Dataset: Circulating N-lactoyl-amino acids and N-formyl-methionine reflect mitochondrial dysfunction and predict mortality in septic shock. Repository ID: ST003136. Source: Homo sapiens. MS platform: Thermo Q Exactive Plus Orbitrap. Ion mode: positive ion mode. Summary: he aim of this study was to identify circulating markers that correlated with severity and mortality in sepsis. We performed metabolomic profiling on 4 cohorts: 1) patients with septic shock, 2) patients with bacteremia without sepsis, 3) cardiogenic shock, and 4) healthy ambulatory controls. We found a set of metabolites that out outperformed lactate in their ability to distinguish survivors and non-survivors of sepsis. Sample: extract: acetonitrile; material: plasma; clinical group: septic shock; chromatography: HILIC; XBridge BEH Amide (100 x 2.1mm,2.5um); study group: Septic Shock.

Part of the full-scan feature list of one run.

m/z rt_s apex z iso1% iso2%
528.053 357 3.8e5 - - -
314.020 358 1.3e6 - - -
399.033 358 1.2e6 - - -
563.039 358 1.0e6 - - -
481.036 358 8.8e5 - - -
340.991 358 8.7e5 - - -
257.009 358 8.1e5 - - -
232.017 358 6.4e5 - - -
106.050 358 5.2e5 - - -
645.042 358 5.1e5 - - -
478.026 358 4.7e5 - - -
110.071 358 4.4e5 - - -
587.001 358 3.9e5 - - -
669.003 358 3.9e5 - - -
446.050 358 3.8e5 - - -
560.030 358 3.7e5 - - -
396.023 358 3.4e5 - - -
278.944 358 3.0e5 - - -
337.981 358 2.9e5 - - -
152.021 358 2.6e5 - - -
241.155 358 2.5e5 - - -
109.060 360 1.2e6 - - -
155.043 360 1.2e6 - - -
341.031 360 9.3e5 - - -
133.061 360 8.4e5 - - -
422.995 360 5.4e5 - - -
610.056 360 4.6e5 - - -
199.007 360 2.8e5 - - -
280.092 361 1.0e6 - - -
259.028 361 9.7e5 - - -
587.040 361 2.9e5 - - -
250.103 362 1.2e6 - - -
105.005 362 7.8e5 - - -
423.034 362 4.0e5 - - -
187.023 362 3.9e5 - - -
269.031 362 2.6e5 - - -
870.938 362 2.0e5 - - -
214.056 362 1.8e5 - - -
558.937 362 1.8e5 - - -
272.957 362 1.8e5 - - -
217.082 363 1.2e6 - - -
239.064 363 1.1e6 - - -
239.014 363 9.7e5 - - -
104.957 363 7.8e5 - - -
186.909 363 3.8e5 - - -
227.000 363 3.6e5 - - -
321.017 363 3.4e5 - - -
128.904 363 2.4e5 - - -
129.003 363 2.1e5 - - -
680.875 363 2.0e5 - - -
779.918 364 7.4e5 - - -
442.950 364 1.8e5 - - -
130.958 365 1.1e6 - - -
274.911 365 7.2e5 - - -
602.923 365 6.3e5 - - -
914.904 365 5.9e5 - - -
709.896 365 5.4e5 - - -
791.898 365 4.4e5 - - -
604.433 365 4.4e5 - - -
862.423 365 3.0e5 - - -
698.417 365 3.0e5 - - -
400.904 365 2.8e5 - - -
296.918 365 2.2e5 - - -
317.924 365 2.2e5 - - -
926.884 365 2.1e5 - - -
788.936 365 1.9e5 - - -
384.073 366 1.1e6 - - -
296.009 366 1.0e6 - - -
750.897 366 1.0e6 - - -
302.070 366 1.0e6 - - -
574.911 366 9.8e5 - - -
656.914 366 8.8e5 2 50 -
533.909 366 8.6e5 - - -
176.103 366 8.5e5 - - -
492.908 366 7.8e5 2 30 -
253.999 366 6.1e5 - - -
294.939 366 6.0e5 - - -
728.915 366 5.8e5 - - -
378.012 366 5.3e5 - - -
159.077 366 4.6e5 - - -
481.429 366 4.5e5 - - -
624.930 366 4.2e5 - - -
482.906 366 3.5e5 - - -
706.934 366 3.5e5 - - -
510.937 366 3.1e5 - - -
106.972 366 3.0e5 - - -
169.980 366 2.8e5 - - -
903.425 366 2.7e5 - - -
721.876 366 2.4e5 - - -
938.865 366 2.0e5 - - -
105.581 366 1.9e5 - - -
624.022 366 1.6e5 - - -
931.944 368 1.2e6 1 22 -
738.917 368 1.1e6 - - -
820.920 368 9.6e5 - - -
104.998 368 9.0e5 - - -
809.943 368 6.1e5 - - -
481.931 368 4.4e5 - - -
427.945 368 4.0e5 - - -
428.125 368 3.7e5 - - -
466.076 368 3.1e5 - - -
803.879 368 3.1e5 - - -
187.010 368 2.8e5 - - -
469.950 368 2.2e5 - - -
268.962 368 2.2e5 - - -
187.015 368 1.5e5 - - -
849.941 369 1.1e6 - - -
861.922 369 8.4e5 - - -
739.419 369 3.1e5 - - -
833.904 369 2.5e5 - - -
674.456 370 1.2e6 - - -
105.029 370 7.7e5 - - -
104.957 370 7.1e5 - - -
645.435 370 6.6e5 2 102 -
128.960 370 6.3e5 - - -
727.438 370 5.3e5 - - -
873.902 370 5.2e5 - - -
292.943 370 4.9e5 - - -
226.976 370 4.7e5 - - -
104.981 370 4.6e5 - - -
984.927 370 4.5e5 - - -
797.962 370 3.8e5 - - -
476.962 370 1.4e5 - - -
919.964 371 1.2e6 - - -
704.954 371 1.2e6 - - -
732.498 371 1.2e6 - - -
350.984 371 1.1e6 - - -
681.019 371 1.1e6 - - -
615.913 371 1.0e6 - - -
592.453 371 1.0e6 - - -
518.966 371 1.0e6 - - -
294.964 371 9.9e5 - - -
633.454 371 9.7e5 2 39 -
510.450 371 9.6e5 - - -
785.480 371 9.4e5 - - -
697.915 371 8.6e5 - - -
786.955 371 8.5e5 1 24 -
838.462 371 7.6e5 2 62 -
432.974 371 7.4e5 - - -
679.515 371 6.7e5 - - -
855.502 371 6.0e5 2 54 -
517.990 371 6.0e5 - - -
686.436 371 5.9e5 - - -
542.928 371 5.8e5 - - -
978.005 371 5.7e5 - - -
810.917 371 5.3e5 - - -
292.946 371 5.2e5 - - -
514.968 371 5.2e5 - - -
522.430 371 5.1e5 2 37 -
105.005 371 5.0e5 - - -
756.960 371 4.9e5 - - -
920.464 371 4.7e5 - - -
932.446 371 4.7e5 - - -
950.962 371 4.6e5 - - -
87.218 371 4.4e5 - - -
563.432 371 4.3e5 - - -
251.983 371 4.2e5 - - -
333.956 371 4.1e5 - - -
564.910 371 3.8e5 - - -
774.001 371 3.7e5 - - -
555.000 371 3.7e5 - - -
187.083 371 3.6e5 - - -
973.446 371 3.4e5 2 98 -
186.911 371 3.3e5 - - -
434.984 371 3.1e5 - - -
925.523 371 3.0e5 - - -
879.964 371 2.9e5 - - -
360.947 371 2.9e5 - - -
436.964 371 2.8e5 - - -
961.968 371 2.8e5 - - -
212.972 371 2.7e5 - - -
996.905 371 2.3e5 - - -
517.964 371 2.3e5 - - -
128.937 371 2.1e5 - - -
551.452 372 8.3e5 2 40 -
949.486 372 6.2e5 2 121 -
469.448 372 4.9e5 - - -
937.505 372 4.7e5 - - -
597.512 372 2.8e5 - - -
824.971 372 2.8e5 - - -
108.249 372 2.4e5 - - -
745.624 372 2.2e5 - - -
488.943 372 2.1e5 - - -
855.001 373 1.2e6 - - -
802.019 373 1.1e6 - - -
75.444 373 1.1e6 - - -
715.458 373 1.1e6 2 56 -
896.002 373 1.0e6 2 66 -
891.444 373 6.8e5 - - -
867.483 373 6.8e5 - - -
884.022 373 6.0e5 2 54 -
272.006 373 6.0e5 - - -
989.986 373 4.7e5 2 75 -
720.517 373 4.3e5 - - -
802.519 373 4.3e5 - - -
761.518 373 4.1e5 - - -
780.419 373 3.4e5 - - -
978.506 373 3.2e5 - - -
843.522 373 3.1e5 - - -
766.929 373 2.4e5 - - -
